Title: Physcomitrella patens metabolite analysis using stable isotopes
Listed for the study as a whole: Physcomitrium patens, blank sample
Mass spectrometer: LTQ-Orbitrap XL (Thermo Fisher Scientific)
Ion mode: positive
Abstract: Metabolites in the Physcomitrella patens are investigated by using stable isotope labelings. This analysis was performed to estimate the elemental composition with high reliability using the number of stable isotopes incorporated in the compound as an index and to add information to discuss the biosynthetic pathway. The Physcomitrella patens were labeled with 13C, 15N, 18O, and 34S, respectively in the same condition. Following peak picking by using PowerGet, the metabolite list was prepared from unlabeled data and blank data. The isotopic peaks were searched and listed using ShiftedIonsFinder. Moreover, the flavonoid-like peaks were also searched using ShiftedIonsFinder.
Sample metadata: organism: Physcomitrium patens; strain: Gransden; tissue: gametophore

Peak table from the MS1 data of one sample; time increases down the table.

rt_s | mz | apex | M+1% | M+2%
1711 | 464.097 | 3.2e4 | - | -
1711 | 365.016 | 3.2e4 | - | -
1711 | 484.239 | 3.2e4 | - | -
1711 | 229.034 | 3.1e4 | - | -
1711 | 319.102 | 2.9e4 | - | -
1711 | 232.078 | 2.9e4 | - | -
1711 | 145.049 | 2.8e4 | - | -
1711 | 873.354 | 2.7e4 | 53 | -
1711 | 213.039 | 2.6e4 | - | -
1711 | 105.018 | 2.5e4 | - | -
1713 | 442.213 | 8.5e4 | 11 | -
1713 | 442.243 | 7.5e4 | 17 | -
1713 | 442.206 | 5.2e4 | 18 | -
1713 | 442.250 | 5.0e4 | - | -
1713 | 587.082 | 3.4e4 | - | -
1713 | 866.227 | 3.0e4 | 35 | 27
1713 | 442.202 | 3.0e4 | 23 | -
1713 | 653.274 | 2.8e4 | 31 | -
1715 | 241.074 | 2.7e4 | - | -
1715 | 442.032 | 2.5e4 | - | -
1721 | 158.003 | 1.2e5 | - | -
1724 | 571.087 | 3.5e4 | 35 | -
1729 | 158.003 | 1.2e5 | - | -
1731 | 177.148 | 7.7e4 | - | -
1731 | 425.201 | 6.1e4 | - | -
1731 | 470.259 | 3.5e4 | - | -
1731 | 866.422 | 2.9e4 | - | -
1731 | 447.082 | 2.5e4 | - | -
1733 | 587.081 | 6.4e4 | 32 | -
1736 | 271.242 | 2.0e5 | 23 | -
1736 | 303.148 | 9.4e4 | 33 | -
1736 | 289.252 | 4.9e4 | 23 | -
1736 | 276.016 | 4.2e4 | - | -
1740 | 308.222 | 4.8e4 | - | -
1740 | 219.174 | 3.1e4 | - | -
1747 | 321.167 | 8.1e4 | 13 | -
1747 | 556.275 | 3.6e4 | 32 | -
1750 | 623.264 | 4.8e4 | 36 | 8
1752 | 619.276 | 7.3e4 | 35 | 7
1755 | 542.380 | 5.9e4 | 30 | -
1755 | 587.437 | 5.7e4 | 36 | -
1757 | 230.175 | 7.0e4 | 17 | -
1757 | 275.233 | 3.8e4 | - | -
1766 | 605.260 | 3.4e4 | 32 | -
1766 | 250.216 | 2.7e4 | - | -
1778 | 541.263 | 4.1e4 | 25 | -
1781 | 232.980 | 3.7e4 | - | -
1781 | 584.306 | 2.8e4 | - | -
1783 | 158.003 | 1.1e5 | - | -
1785 | 182.985 | 1.6e5 | 6 | -
1785 | 172.956 | 3.7e4 | - | -
1785 | 290.196 | 2.6e4 | 18 | -
1788 | 474.233 | 2.8e4 | 20 | -
1788 | 457.206 | 2.8e4 | 24 | -
1792 | 320.058 | 5.1e4 | - | -
1792 | 207.101 | 4.1e4 | - | -
1792 | 321.167 | 3.4e4 | - | -
1792 | 719.298 | 2.5e4 | 39 | -
1795 | 572.343 | 1.3e5 | 34 | -
1795 | 650.262 | 9.3e4 | 32 | -
1795 | 609.235 | 4.2e4 | 32 | -
1797 | 245.222 | 3.1e4 | 15 | -
1797 | 346.222 | 2.7e4 | 18 | -
1799 | 200.164 | 5.2e4 | 11 | -
1802 | 225.060 | 9.9e4 | - | -
1802 | 396.222 | 3.9e4 | - | -
1804 | 539.248 | 3.5e4 | 30 | -
1807 | 216.196 | 2.8e4 | - | -
1809 | 219.174 | 9.9e4 | 13 | -
1809 | 456.244 | 6.0e4 | 21 | -
1811 | 308.258 | 6.9e4 | 21 | -
1811 | 306.242 | 4.7e4 | - | -
1814 | 619.276 | 1.3e5 | 32 | 5
1814 | 623.264 | 9.0e4 | 36 | 9
1814 | 573.101 | 2.7e4 | 28 | -
1816 | 334.186 | 2.7e4 | - | -
1819 | 189.091 | 5.0e4 | 12 | -
1819 | 207.101 | 4.6e4 | - | -
1819 | 225.112 | 3.0e4 | - | -
1828 | 539.248 | 4.7e4 | 26 | -
1828 | 521.238 | 4.5e4 | 27 | -
1828 | 868.600 | 2.8e4 | 56 | -
1828 | 556.275 | 2.7e4 | 30 | -
1831 | 556.395 | 6.5e4 | 29 | -
1831 | 601.453 | 4.6e4 | 37 | -
1838 | 336.253 | 7.6e4 | 20 | -
1838 | 1141.167 | 2.6e4 | 58 | 24
1840 | 224.063 | 1.5e5 | - | -
1840 | 224.067 | 6.4e4 | - | -
1847 | 573.102 | 1.8e5 | 31 | 5
1857 | 572.343 | 6.6e4 | 31 | -
1857 | 271.242 | 3.0e4 | 22 | -
1857 | 376.038 | 2.8e4 | 15 | 11
1864 | 209.153 | 3.9e4 | 12 | -
1867 | 191.143 | 2.6e4 | 14 | -
1874 | 314.211 | 3.0e4 | - | -
1876 | 213.148 | 2.9e4 | - | -
1884 | 182.985 | 1.5e5 | - | -
1884 | 470.259 | 7.2e4 | 18 | -
1886 | 349.198 | 2.7e4 | - | -
1893 | 289.248 | 1.0e5 | - | -
1893 | 226.180 | 7.9e4 | 15 | -
1893 | 290.248 | 3.8e4 | - | -
1913 | 287.237 | 1.4e5 | 22 | -
1913 | 323.258 | 2.8e4 | - | -
1913 | 570.411 | 2.7e4 | 31 | -
1918 | 350.269 | 4.4e4 | - | -
1918 | 555.092 | 3.0e4 | 31 | -
1935 | 484.275 | 9.6e4 | 25 | -
1942 | 445.317 | 7.2e4 | 26 | -
1942 | 350.269 | 4.5e4 | 21 | -
1945 | 555.092 | 3.7e4 | 32 | -
1945 | 334.274 | 2.8e4 | - | -
1957 | 232.190 | 4.8e4 | - | -
1969 | 214.180 | 4.5e4 | 13 | -
1972 | 158.003 | 8.1e4 | - | -
1976 | 363.214 | 6.9e4 | 16 | -
1991 | 445.317 | 4.2e4 | 27 | -
1999 | 584.427 | 6.0e4 | 37 | -
1999 | 629.485 | 3.5e4 | 30 | -
2009 | 182.985 | 1.4e5 | - | -
2009 | 171.149 | 8.0e4 | - | -
2016 | 336.238 | 5.3e4 | 16 | -
2016 | 334.274 | 3.5e4 | - | -
2031 | 380.264 | 5.3e4 | 16 | -
2031 | 352.233 | 3.0e4 | 15 | -
2031 | 705.319 | 2.8e4 | 38 | -
2043 | 258.279 | 3.6e4 | - | -
2051 | 182.985 | 1.2e5 | - | -
2058 | 873.455 | 4.5e4 | 59 | -
2058 | 886.935 | 3.5e4 | 65 | -
2058 | 886.686 | 3.4e4 | 79 | -
2061 | 873.206 | 2.6e4 | 152 | -
2093 | 187.126 | 1.3e5 | 12 | 5
2096 | 230.248 | 7.8e4 | 17 | -
2096 | 435.167 | 5.6e4 | 15 | 41
2096 | 479.142 | 3.0e4 | - | -
2096 | 481.142 | 2.8e4 | - | -
2103 | 182.985 | 1.3e5 | - | -
2108 | 508.188 | 3.8e4 | - | -
2110 | 285.236 | 2.7e4 | - | -
2130 | 199.180 | 1.2e5 | - | -
2132 | 273.253 | 1.6e5 | 16 | -
2132 | 315.093 | 9.6e4 | - | -
2132 | 299.079 | 3.7e4 | - | -
2135 | 404.206 | 6.6e4 | 23 | -
2135 | 387.180 | 6.4e4 | 25 | -
2137 | 319.297 | 1.1e5 | 21 | -
2137 | 318.300 | 2.9e4 | - | -
2148 | 298.082 | 5.2e4 | 10 | -
2160 | 199.133 | 4.7e4 | - | -
2168 | 182.985 | 1.3e5 | - | -
2175 | 291.195 | 3.8e4 | 23 | -
2193 | 279.207 | 8.5e4 | 17 | -
2193 | 255.159 | 4.5e4 | - | -
2193 | 300.217 | 2.6e4 | - | -
2200 | 617.420 | 1.2e5 | 40 | 11
2213 | 154.990 | 5.1e4 | - | -
2215 | 182.985 | 1.2e5 | - | -
2219 | 605.430 | 4.9e4 | - | -
2219 | 1109.054 | 2.7e4 | 145 | -
2221 | 165.076 | 1.2e5 | 8 | -
2221 | 602.420 | 8.3e4 | - | -
2221 | 601.416 | 8.0e4 | - | -
2221 | 600.413 | 8.0e4 | - | -
2221 | 603.423 | 7.6e4 | - | -
2221 | 604.426 | 6.4e4 | - | -
2221 | 404.216 | 5.5e4 | - | -
2221 | 432.251 | 2.7e4 | 45 | -
2223 | 285.133 | 2.0e5 | 17 | -
2223 | 474.249 | 1.4e5 | 34 | 3
2223 | 488.265 | 1.0e5 | 31 | -
2223 | 221.053 | 9.2e4 | 26 | -
2223 | 281.102 | 8.6e4 | 16 | -
2223 | 599.410 | 8.5e4 | - | -
2223 | 414.140 | 7.9e4 | 53 | -
2223 | 105.070 | 7.6e4 | - | -
2223 | 387.170 | 4.9e4 | - | -
2223 | 404.196 | 4.6e4 | - | -
2223 | 432.248 | 3.9e4 | 31 | -
2223 | 795.336 | 3.7e4 | 57 | -
2223 | 457.233 | 3.7e4 | 28 | -
2223 | 262.080 | 3.5e4 | 35 | -
2223 | 606.433 | 3.2e4 | - | -
2225 | 418.223 | 1.8e5 | 26 | -
2225 | 267.123 | 1.5e5 | 12 | -
2225 | 489.227 | 1.2e5 | 36 | -
2225 | 369.170 | 9.8e4 | 30 | -
2225 | 487.105 | 7.1e4 | 20 | -
2225 | 121.065 | 6.4e4 | - | -
2225 | 102.091 | 5.3e4 | - | -
2225 | 486.097 | 4.1e4 | - | -
2225 | 477.076 | 3.7e4 | 22 | 27
2225 | 460.270 | 3.5e4 | 23 | -
2225 | 581.261 | 3.4e4 | 28 | -
2225 | 425.136 | 3.1e4 | 25 | -
2225 | 811.309 | 2.8e4 | 62 | -
2225 | 233.580 | 2.7e4 | 37 | -
2227 | 409.162 | 7.6e4 | 27 | -
2227 | 348.326 | 4.5e4 | 23 | -
2227 | 387.190 | 4.2e4 | - | -
2227 | 432.225 | 3.3e4 | - | -
2229 | 652.406 | 3.0e4 | 43 | -
2231 | 110.020 | 7.2e4 | - | -
2231 | 249.211 | 2.6e4 | - | -
2233 | 271.188 | 1.1e5 | 16 | -
2233 | 173.154 | 1.1e5 | 10 | -
2233 | 280.248 | 6.9e4 | 15 | -
2237 | 249.213 | 2.9e4 | - | -
2249 | 617.420 | 1.7e5 | 42 | 10
2254 | 286.310 | 4.9e4 | - | -
2270 | 299.252 | 2.7e4 | - | -
2279 | 387.180 | 2.0e5 | 25 | -
2279 | 404.207 | 5.0e4 | 23 | -
2284 | 270.254 | 5.0e4 | 13 | -
2284 | 225.191 | 2.7e4 | - | -
2299 | 508.189 | 3.2e4 | - | -
2301 | 182.985 | 1.1e5 | - | -
2314 | 696.417 | 6.1e4 | 38 | 9
2314 | 679.390 | 6.0e4 | 31 | -
2314 | 661.380 | 2.6e4 | 31 | -
2319 | 357.217 | 1.0e5 | 20 | -
2324 | 110.020 | 5.7e4 | - | -
2326 | 432.238 | 1.7e5 | 26 | -
2326 | 256.300 | 1.1e5 | 18 | -
2326 | 387.180 | 4.7e4 | 31 | -
2326 | 404.207 | 4.6e4 | 23 | -
2351 | 615.405 | 7.1e4 | 47 | -
2354 | 408.259 | 3.6e4 | - | -
2354 | 380.228 | 3.3e4 | - | -
2364 | 503.290 | 6.7e4 | 28 | -
2364 | 330.337 | 4.8e4 | - | -
2364 | 329.005 | 4.6e4 | 9 | 30
2364 | 327.008 | 4.4e4 | - | -
2364 | 141.959 | 4.2e4 | - | -
2366 | 506.333 | 4.1e4 | 28 | -
2369 | 471.296 | 3.4e4 | - | -
2374 | 432.238 | 3.5e4 | 30 | -
2377 | 521.337 | 1.1e5 | 27 | -
2377 | 520.340 | 1.1e5 | - | -
2382 | 544.340 | 6.9e4 | - | -
2382 | 545.337 | 6.0e4 | 31 | -
2384 | 257.190 | 2.6e4 | 18 | -
2387 | 275.201 | 5.8e4 | 21 | -
2389 | 327.283 | 5.0e4 | - | -
2392 | 599.410 | 1.1e5 | 46 | 13
2394 | 454.368 | 7.9e4 | 31 | -
2397 | 503.290 | 8.6e4 | 30 | -
2405 | 672.417 | 5.9e4 | 34 | -
2405 | 655.390 | 4.8e4 | 39 | -
2405 | 391.109 | 3.9e4 | - | -
2412 | 195.088 | 1.8e5 | - | -
2412 | 322.222 | 9.4e4 | 16 | -
2412 | 350.254 | 8.2e4 | 16 | -
2415 | 544.340 | 6.6e4 | - | -
2415 | 545.337 | 6.3e4 | 31 | -
2415 | 305.196 | 4.2e4 | - | -
2417 | 279.126 | 9.4e4 | - | -
2422 | 390.111 | 5.7e4 | - | -
2430 | 432.238 | 4.6e4 | 25 | -
2430 | 199.181 | 4.2e4 | - | -
2430 | 491.230 | 4.1e4 | 17 | 50
2432 | 583.415 | 4.3e4 | - | -
2435 | 586.425 | 5.6e4 | - | -
2435 | 587.428 | 4.7e4 | - | -
2435 | 585.421 | 4.5e4 | - | -
2435 | 584.418 | 4.2e4 | - | -
2435 | 588.431 | 3.6e4 | - | -
2437 | 468.384 | 7.8e4 | - | -
2437 | 343.266 | 4.5e4 | - | -
2440 | 402.358 | 2.7e4 | - | -
2465 | 289.253 | 1.6e5 | 21 | -
2465 | 330.279 | 3.7e4 | - | -
2467 | 460.270 | 3.5e4 | 26 | -
2485 | 431.385 | 3.8e4 | - | -
2487 | 244.191 | 8.3e4 | 15 | -
2487 | 794.454 | 3.2e4 | 41 | -
2492 | 278.248 | 4.9e4 | - | -
2496 | 223.064 | 1.2e5 | - | -
2499 | 455.290 | 1.9e5 | 25 | -
2499 | 228.196 | 6.4e4 | 13 | -
2509 | 223.064 | 1.2e5 | - | -
2511 | 805.542 | 5.1e4 | - | -
2511 | 481.156 | 2.9e4 | - | -
2521 | 804.539 | 1.1e5 | - | -
2536 | 471.246 | 8.0e4 | 23 | -
2541 | 358.368 | 2.0e5 | 24 | -
2548 | 402.228 | 4.7e4 | 21 | -
2551 | 336.238 | 9.8e4 | 17 | -
2551 | 364.270 | 6.3e4 | 19 | -
2551 | 314.342 | 4.9e4 | 19 | -
2551 | 319.212 | 4.7e4 | - | -
2556 | 523.353 | 4.0e4 | 20 | -
2556 | 522.356 | 3.7e4 | - | -
2561 | 223.064 | 1.5e5 | - | -
2563 | 582.208 | 7.1e4 | - | -
2563 | 931.610 | 5.6e4 | - | -
2566 | 1140.979 | 4.7e4 | 142 | -
2566 | 382.316 | 4.0e4 | 21 | -
2573 | 1140.646 | 3.2e4 | - | -
2578 | 170.096 | 6.6e4 | 13 | -
2578 | 930.607 | 4.3e4 | - | -
2581 | 341.251 | 2.8e4 | - | -
2581 | 324.275 | 2.7e4 | - | -
2583 | 213.149 | 4.4e4 | - | -
2585 | 583.397 | 2.6e4 | - | -
2588 | 937.630 | 2.7e4 | - | -
2594 | 480.157 | 1.2e5 | - | -
2594 | 591.481 | 3.7e4 | - | -
2594 | 482.154 | 2.6e4 | - | -
2599 | 354.285 | 1.3e5 | 18 | -
2599 | 382.316 | 3.5e4 | 19 | -
2602 | 540.426 | 1.7e5 | 32 | -
2602 | 681.481 | 5.0e4 | - | -
2602 | 682.484 | 4.3e4 | 64 | -
2602 | 678.471 | 3.4e4 | - | -
2602 | 610.372 | 3.0e4 | - | -
2602 | 611.368 | 2.8e4 | - | -
2604 | 680.478 | 5.5e4 | - | -
2604 | 936.627 | 3.7e4 | - | -
2604 | 592.484 | 3.1e4 | - | -
2604 | 301.216 | 3.0e4 | - | -
2609 | 679.474 | 5.1e4 | - | -
2609 | 590.477 | 4.0e4 | - | -
2612 | 886.516 | 6.0e4 | 43 | -
2612 | 935.623 | 4.6e4 | - | -
2612 | 527.373 | 3.3e4 | 32 | -
2612 | 382.368 | 3.0e4 | - | -
2612 | 689.426 | 3.0e4 | 47 | -
2612 | 929.603 | 2.5e4 | - | -
2614 | 558.364 | 5.6e4 | 30 | -
2614 | 287.237 | 5.0e4 | 18 | -
2614 | 523.327 | 4.6e4 | 28 | -
2617 | 825.552 | 3.5e4 | - | -
2617 | 589.474 | 3.4e4 | - | -
2619 | 843.582 | 7.8e4 | - | -
2619 | 636.439 | 7.6e4 | 45 | -
2619 | 534.364 | 7.6e4 | 31 | -
2619 | 934.620 | 5.9e4 | - | -
2619 | 499.327 | 5.4e4 | 29 | -
2634 | 842.578 | 1.5e5 | - | -
2634 | 450.204 | 3.5e4 | - | -
2634 | 886.516 | 3.3e4 | 50 | -
2637 | 636.439 | 7.9e4 | 46 | -
2637 | 663.499 | 6.4e4 | 44 | 14
2639 | 822.485 | 2.9e4 | 42 | -
2644 | 558.364 | 5.1e4 | 30 | -
2644 | 400.379 | 4.4e4 | - | -
2649 | 708.417 | 4.8e4 | 36 | -
2649 | 414.228 | 4.7e4 | 25 | -
2649 | 280.264 | 2.6e4 | - | -
2652 | 465.128 | 5.7e4 | - | -
2659 | 534.364 | 3.4e4 | 33 | -
2666 | 312.362 | 3.7e4 | 24 | -
2668 | 856.552 | 3.1e4 | 83 | 69
2668 | 854.546 | 2.7e4 | - | -
2676 | 855.549 | 3.1e4 | - | -
2680 | 842.511 | 5.0e4 | 48 | -
2680 | 825.485 | 3.3e4 | 39 | -
2683 | 223.064 | 7.6e4 | - | -
2687 | 553.327 | 3.3e4 | 26 | -
2687 | 373.253 | 2.9e4 | - | -
2690 | 106.516 | 7.2e4 | - | -
2690 | 599.504 | 6.3e4 | - | -
2690 | 391.263 | 5.4e4 | 29 | -
2690 | 708.417 | 4.5e4 | 33 | -
2690 | 106.628 | 4.0e4 | - | -
2690 | 660.490 | 3.2e4 | 28 | -
2692 | 941.620 | 1.8e5 | - | -
2692 | 780.570 | 1.8e5 | 26 | 6
2692 | 498.273 | 7.1e4 | 53 | -
2692 | 619.521 | 6.6e4 | - | -
2692 | 464.130 | 6.3e4 | - | -
2692 | 584.424 | 2.9e4 | - | -
2695 | 964.605 | 6.7e4 | - | -
2697 | 600.507 | 2.8e4 | - | -
2700 | 761.556 | 9.4e4 | 51 | 16
2702 | 986.678 | 4.0e4 | 58 | 20
2705 | 440.358 | 5.9e4 | 24 | -
2705 | 616.463 | 4.5e4 | 31 | -
2710 | 594.377 | 1.8e5 | 17 | 29
2710 | 963.602 | 1.2e5 | - | -
2710 | 942.624 | 9.9e4 | 34 | -
2710 | 636.439 | 3.7e4 | 44 | -
2710 | 658.541 | 3.4e4 | 46 | -
2712 | 595.373 | 1.7e5 | 31 | 6
2712 | 223.064 | 7.4e4 | - | -
2712 | 337.274 | 6.3e4 | - | -
2717 | 572.437 | 8.0e4 | 28 | -
2722 | 445.120 | 7.5e4 | - | -
2725 | 915.604 | 8.2e4 | - | -
2725 | 754.555 | 8.0e4 | - | -
2725 | 234.185 | 5.0e4 | 27 | -
2725 | 327.078 | 3.4e4 | - | -
2730 | 528.411 | 1.0e5 | 33 | -
2730 | 313.274 | 3.7e4 | 21 | -
2732 | 485.265 | 2.8e4 | 62 | -
2735 | 912.532 | 4.2e4 | 49 | -
2735 | 312.230 | 4.2e4 | - | -
2735 | 410.399 | 2.5e4 | - | -
